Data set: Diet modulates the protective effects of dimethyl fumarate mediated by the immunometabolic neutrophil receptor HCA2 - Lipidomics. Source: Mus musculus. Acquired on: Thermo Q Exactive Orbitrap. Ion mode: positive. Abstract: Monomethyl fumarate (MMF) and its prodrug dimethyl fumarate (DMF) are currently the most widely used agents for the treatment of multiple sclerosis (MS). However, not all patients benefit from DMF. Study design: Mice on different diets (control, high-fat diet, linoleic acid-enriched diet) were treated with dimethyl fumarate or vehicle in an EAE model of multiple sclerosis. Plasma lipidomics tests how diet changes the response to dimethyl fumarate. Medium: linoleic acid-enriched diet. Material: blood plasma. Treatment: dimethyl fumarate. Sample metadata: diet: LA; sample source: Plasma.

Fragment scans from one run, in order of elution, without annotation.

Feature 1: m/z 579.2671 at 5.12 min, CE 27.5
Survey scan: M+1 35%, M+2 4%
164.9212:100 184.0736:37 142.9388:35 104.1073:22 91.9523:21 81.9067:6

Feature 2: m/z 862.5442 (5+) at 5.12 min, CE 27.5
862.5523:100 309.2787:62 1133.7255:11 310.2843:10 388.7358:8 351.5827:8 382.1390:7

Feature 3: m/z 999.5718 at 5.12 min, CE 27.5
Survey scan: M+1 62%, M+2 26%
262.8886:100 164.9210:57 142.9388:21 89.0601:5 262.8606:5 309.2806:5 91.9500:4 133.0867:3 244.8787:3 559.1165:3 443.9245:2 115.8830:2 137.1629:2 490.4210:2 80.9145:2 182.7830:2 245.7923:2

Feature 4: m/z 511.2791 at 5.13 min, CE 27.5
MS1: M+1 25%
142.9391:100 91.9495:35 104.1076:10 407.0010:9 328.7977:8 206.9680:8 461.2467:8 133.0711:8

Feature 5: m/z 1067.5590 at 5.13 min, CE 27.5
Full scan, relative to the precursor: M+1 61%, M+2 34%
284.8707:100 164.9209:53 262.8900:34 89.0604:23 91.9536:18 309.2807:13 91.9484:10 369.3552:10 1059.8181:10 1008.9346:10 91.9678:9 219.2360:8 133.0868:8

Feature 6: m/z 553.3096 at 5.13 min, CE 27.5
142.9392:100 184.0737:70 104.1074:58 91.9523:22 185.0773:20 105.1109:8 512.2985:8 144.0247:8 369.0380:8 448.3391:7 59.9269:5

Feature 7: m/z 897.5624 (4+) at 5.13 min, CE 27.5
309.2799:100 1600.4473:23 3033.1077:21 310.2844:19 283.2654:18 1838.9363:17 508.4389:16 392.6954:15 319.9225:14

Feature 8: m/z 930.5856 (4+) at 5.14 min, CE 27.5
309.2780:100 310.2819:33 2711.3806:27 2640.3716:23 368.6129:14 263.5287:13

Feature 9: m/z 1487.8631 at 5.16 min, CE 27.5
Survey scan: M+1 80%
997.0655:100 385.4056:79 272.2661:77 155.9261:77

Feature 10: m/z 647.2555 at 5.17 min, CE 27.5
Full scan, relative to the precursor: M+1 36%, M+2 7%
164.9211:100 184.0739:58 232.9086:39 142.9388:36 185.0777:15 91.9503:13 186.0780:8 408.4768:6 437.0161:5

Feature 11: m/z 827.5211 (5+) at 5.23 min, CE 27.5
309.2799:100 2095.5034:25 1651.7461:24 3419.6265:23 2315.0620:22 977.3897:21 1404.8569:20 310.2815:19 283.2645:19 763.0187:18 893.0925:17 307.2611:13

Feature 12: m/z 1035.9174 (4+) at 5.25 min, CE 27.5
309.2799:100 310.2828:30 2061.7803:17 786.7769:17 335.9471:13 354.7375:11

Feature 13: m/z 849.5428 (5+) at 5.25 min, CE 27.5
309.2788:100 310.2842:16 1623.2704:14 3758.2942:13 2720.5518:12 2886.1846:12 845.0482:10 539.5185:10 921.2609:10 512.4084:9 317.3815:8

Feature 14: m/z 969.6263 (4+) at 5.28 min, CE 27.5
309.2791:100 310.2836:15 2139.4570:14 1526.9653:11 707.5780:10 2050.6494:10 1591.6931:10 572.7784:9 657.5043:8

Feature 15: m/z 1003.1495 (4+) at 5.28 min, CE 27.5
309.2798:100 310.2835:28 3077.5598:13 1616.3772:12 1170.7196:10 484.5626:9 285.5503:8 887.0754:8

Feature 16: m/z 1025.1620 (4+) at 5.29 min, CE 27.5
309.2796:100 2951.3516:17 310.2848:17 1722.7446:16 2129.1890:15 832.5316:14 939.5913:14 709.5829:14 606.0532:13 368.4380:11 355.7900:11 369.3377:11 378.1591:10 345.6567:9 291.9127:9

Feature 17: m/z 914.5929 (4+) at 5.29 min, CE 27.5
309.2801:100 310.2828:19 1612.0801:17 2168.9036:13 1731.2042:13 997.7498:12 1069.8430:11 603.5844:11 319.4774:10 853.5944:10 307.2628:9 403.9547:9

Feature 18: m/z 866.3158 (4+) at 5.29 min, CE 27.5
309.2797:100 310.2845:16 508.5317:15 1453.2271:11 1042.8483:10 283.2619:8

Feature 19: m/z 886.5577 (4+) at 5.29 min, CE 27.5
309.2802:100 310.2838:40 1901.8529:24 2032.4979:24 677.1677:22 1251.4811:21 792.1822:19 648.7645:18

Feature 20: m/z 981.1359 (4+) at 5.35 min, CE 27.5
309.2795:100 310.2832:26 3639.1116:10 2743.1792:9 1456.6089:8 628.3184:8 528.3270:7 326.2082:5

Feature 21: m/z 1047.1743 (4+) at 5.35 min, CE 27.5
309.2793:100 508.3759:22 310.2818:20 3513.9048:19 871.3729:17 1628.2399:15 662.8426:15

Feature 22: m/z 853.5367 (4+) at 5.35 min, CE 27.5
309.2790:100 2127.8323:33 3006.1294:28 1714.8813:27 283.2633:26 1601.7242:25 1231.3029:25 452.2541:22

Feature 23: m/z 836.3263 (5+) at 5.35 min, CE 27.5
309.2806:100 2217.4705:26 3736.1145:25 777.4775:21 1268.3929:19 969.9787:18 534.2524:16 438.1790:16

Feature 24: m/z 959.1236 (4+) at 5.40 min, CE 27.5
309.2794:100 310.2838:22 3378.7212:10 371.2292:9 961.9749:7 785.2301:7

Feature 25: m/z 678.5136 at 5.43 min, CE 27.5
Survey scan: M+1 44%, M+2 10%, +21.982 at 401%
91.9518:100 508.6526:31 184.0749:22 425.3004:21 647.2446:20 111.8580:20 469.3103:19 56.9920:15 73.0747:15

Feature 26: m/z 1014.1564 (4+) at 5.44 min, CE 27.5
309.2790:100 310.2839:23 508.4701:13 602.3644:9

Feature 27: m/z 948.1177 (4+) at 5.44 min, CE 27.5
309.2795:100 310.2830:22 353.3052:7 327.2039:7 318.1009:7 312.7135:7

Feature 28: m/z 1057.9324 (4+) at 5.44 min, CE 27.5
309.2798:100 3947.2803:33 3677.3418:31 1629.6456:27 2321.5608:26 834.4146:25 689.6205:24 952.4017:23 508.2731:21 731.3779:20 327.7659:15

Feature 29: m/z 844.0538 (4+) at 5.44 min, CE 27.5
309.2801:100 2361.8530:13 310.2833:12 863.8134:11 307.2645:11 848.4323:11 754.9847:11 537.6052:9 300.3568:8 285.4628:8

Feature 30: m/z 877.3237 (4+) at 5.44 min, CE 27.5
309.2797:100 310.2834:25 2708.0034:12 1918.7631:12 710.1769:11 3338.0540:11 2050.1047:11 1662.4423:11 667.6930:10 987.6089:9 591.9658:9

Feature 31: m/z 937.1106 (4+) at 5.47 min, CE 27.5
309.2794:100 310.2833:17 1598.3987:10 640.9018:7 652.7997:7 709.5633:6 642.7820:6 444.7008:6 300.1965:5 477.0888:5 283.2613:5 502.9916:5 389.2151:5 415.1822:5 301.2965:5

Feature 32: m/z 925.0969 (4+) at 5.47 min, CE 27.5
309.2794:100 3517.0759:16 310.2823:16 1593.2933:13 1520.3912:12 1982.5317:11 1020.2496:11 287.1526:10 408.4355:10 307.2611:9 307.5903:8 260.6378:7 254.9261:7

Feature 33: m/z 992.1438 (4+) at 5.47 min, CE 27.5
309.2792:100 310.2835:23 2825.1125:9 1376.6936:7 979.5635:7 932.7542:7 1590.8452:6 718.8333:6 371.2329:6 342.1366:6 328.6926:5 329.3188:5

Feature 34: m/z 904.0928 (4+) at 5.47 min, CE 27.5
309.2792:100 310.2835:28 1692.9877:16 2788.6689:15 1650.6326:15 770.3995:15 1359.6818:14 1593.3806:14 1322.6041:13 779.1116:12 283.2631:12 326.5088:10

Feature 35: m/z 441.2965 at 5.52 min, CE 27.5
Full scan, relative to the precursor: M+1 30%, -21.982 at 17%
441.2970:100 91.9487:46 91.9548:30 315.1584:24 228.9463:19 352.6561:17 236.1108:17

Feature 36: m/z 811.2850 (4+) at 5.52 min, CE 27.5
309.2795:100 310.2831:18 2337.6580:11 619.2825:11 987.7667:10 1478.9539:10 1336.7740:9 650.7563:8 307.2619:8 547.3262:8 223.9058:6

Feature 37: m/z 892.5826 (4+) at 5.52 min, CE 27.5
309.2798:100 1780.3585:13 987.4985:13 567.3504:12 310.2837:11 358.6359:10

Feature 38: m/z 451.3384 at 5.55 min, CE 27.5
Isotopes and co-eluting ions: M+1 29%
451.3412:100 91.9491:4 257.2120:3 247.0814:2

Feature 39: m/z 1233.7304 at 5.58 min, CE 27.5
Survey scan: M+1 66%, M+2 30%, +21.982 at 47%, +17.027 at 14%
186.0767:100 204.0873:99 366.1400:36 91.9512:36 144.0663:30 126.0555:25 138.0555:21 168.0661:13 1166.4977:9 98.0605:8 994.0640:8 205.9774:8 443.7765:8 419.4527:8 462.1409:8 325.2921:7

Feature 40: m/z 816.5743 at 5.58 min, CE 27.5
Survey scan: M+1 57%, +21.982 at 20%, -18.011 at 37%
184.0739:100 89.0599:6 91.9530:6 133.0865:6 309.2790:5 86.0968:3

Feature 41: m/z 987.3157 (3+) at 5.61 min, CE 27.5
309.2790:100 1321.6569:22 906.6405:19 1713.2915:18 1535.2775:18 1379.0708:17 307.2623:17 989.7677:17 561.8441:14 232.9591:12 300.9591:12

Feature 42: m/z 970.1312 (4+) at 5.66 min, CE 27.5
309.2792:100 310.2827:26 508.5641:11 1430.9564:10 1705.7618:10 933.8091:10 608.1868:9 768.1257:9 670.5046:8

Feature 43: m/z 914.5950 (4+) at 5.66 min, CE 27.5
309.2791:100 310.2835:24 2744.9570:10 1694.8247:9 961.3077:9 1654.4182:9 1452.9746:8 833.0326:8 1031.7239:7 652.4001:7 320.4573:6 254.0838:6 283.1754:6

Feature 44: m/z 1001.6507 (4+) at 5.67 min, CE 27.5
309.2792:100 2968.8933:19 307.2658:15 614.2613:14 511.8224:13 310.2821:11 278.8592:11

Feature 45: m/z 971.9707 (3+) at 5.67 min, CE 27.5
309.2802:100 310.2853:21 1388.5304:19 307.2656:19 1146.3560:18 2496.3530:17 500.0627:14 314.9773:13 381.8678:13

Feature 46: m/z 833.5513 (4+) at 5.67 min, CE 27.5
309.2798:100 310.2834:19 1137.5918:7 1280.4788:7 2692.6270:7 307.2589:6 713.6896:6 335.7509:5 267.4626:5 303.8825:5

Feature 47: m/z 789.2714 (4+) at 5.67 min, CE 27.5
309.2801:100 310.2830:24 1985.1997:17 508.6969:17 1466.0031:15 1543.2050:15 1908.8685:15 2476.4695:15 833.5583:12 250.6041:12 276.4298:10 247.4750:9 245.7965:9

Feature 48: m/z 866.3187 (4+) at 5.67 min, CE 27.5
309.2791:100 2382.4900:18 310.2824:15 508.5215:15 809.7324:13 949.0347:13 437.8304:12 1006.6052:12

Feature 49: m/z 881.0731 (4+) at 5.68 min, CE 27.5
309.2801:100 1526.0221:24 472.9395:21 277.3548:21 292.1009:19

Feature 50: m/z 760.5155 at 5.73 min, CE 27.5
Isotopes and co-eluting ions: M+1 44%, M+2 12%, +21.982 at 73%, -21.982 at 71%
148.0044:100 502.2613:19 395.2570:5 484.2507:5 520.2712:4 394.2720:2 184.0744:2

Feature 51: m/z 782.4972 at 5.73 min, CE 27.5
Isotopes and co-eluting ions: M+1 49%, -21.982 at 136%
782.5009:100 184.0740:41 86.9446:5 91.9538:3 86.0968:2 91.9488:2 89.0603:2 133.0867:1 756.1709:1 87.0444:1 185.0786:1

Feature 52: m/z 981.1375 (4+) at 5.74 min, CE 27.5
309.2792:100 310.2832:24 2590.8101:14 3227.2778:13 769.8885:13 3310.8042:12 619.5780:11 1516.4077:11 965.9805:10 533.8676:9 362.9913:7

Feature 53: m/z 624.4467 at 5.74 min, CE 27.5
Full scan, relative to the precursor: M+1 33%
91.9491:100 91.9551:54 554.3749:40 341.9829:38 165.0913:38 251.8388:36 296.7802:30 217.7583:28 74.9078:28 71.0276:24

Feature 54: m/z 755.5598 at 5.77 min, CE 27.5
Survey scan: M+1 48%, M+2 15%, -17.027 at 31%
91.9512:100 506.8020:40 59.9488:33 57.9173:33 72.0091:31

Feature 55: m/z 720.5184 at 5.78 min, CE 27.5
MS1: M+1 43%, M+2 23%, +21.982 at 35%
184.0739:100 337.2534:21 126.0225:16 355.2632:13 91.9502:10 319.2434:7 462.2682:6 159.1175:4 190.0454:4 145.1775:4 129.8850:3 65.0683:3

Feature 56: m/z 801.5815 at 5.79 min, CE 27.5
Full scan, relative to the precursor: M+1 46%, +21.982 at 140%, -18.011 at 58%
184.0739:100 89.0602:22 309.2791:17 91.9538:14 185.0774:12 133.0867:9 91.9476:7 86.0966:5 148.0044:4 87.0441:4 310.2841:4 407.1447:4 73.0650:4 623.8788:4 185.7938:4 125.0005:4 104.9449:3 91.9894:3 82.9960:3 70.9947:3 68.9141:3 104.0816:3

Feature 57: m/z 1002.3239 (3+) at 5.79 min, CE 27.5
309.2798:100 310.2838:21 508.2887:15 1599.8340:13 307.2624:9 372.9665:9 663.9968:9 548.8442:9 385.3745:9 266.4538:7 290.7737:7 249.6162:6

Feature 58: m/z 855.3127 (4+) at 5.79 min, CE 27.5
309.2794:100 310.2836:18 1014.6761:12 1014.4657:10 283.1724:9 381.9899:8 358.7280:8 278.3826:7

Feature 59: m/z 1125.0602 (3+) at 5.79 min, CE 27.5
309.2800:100 2986.9604:45 1590.2910:39 701.8802:34 589.7955:32 632.8719:31 293.7463:24

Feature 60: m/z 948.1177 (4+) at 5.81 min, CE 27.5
309.2794:100 310.2844:17 3022.3916:14 1933.8452:12 1135.0642:10 767.4568:9
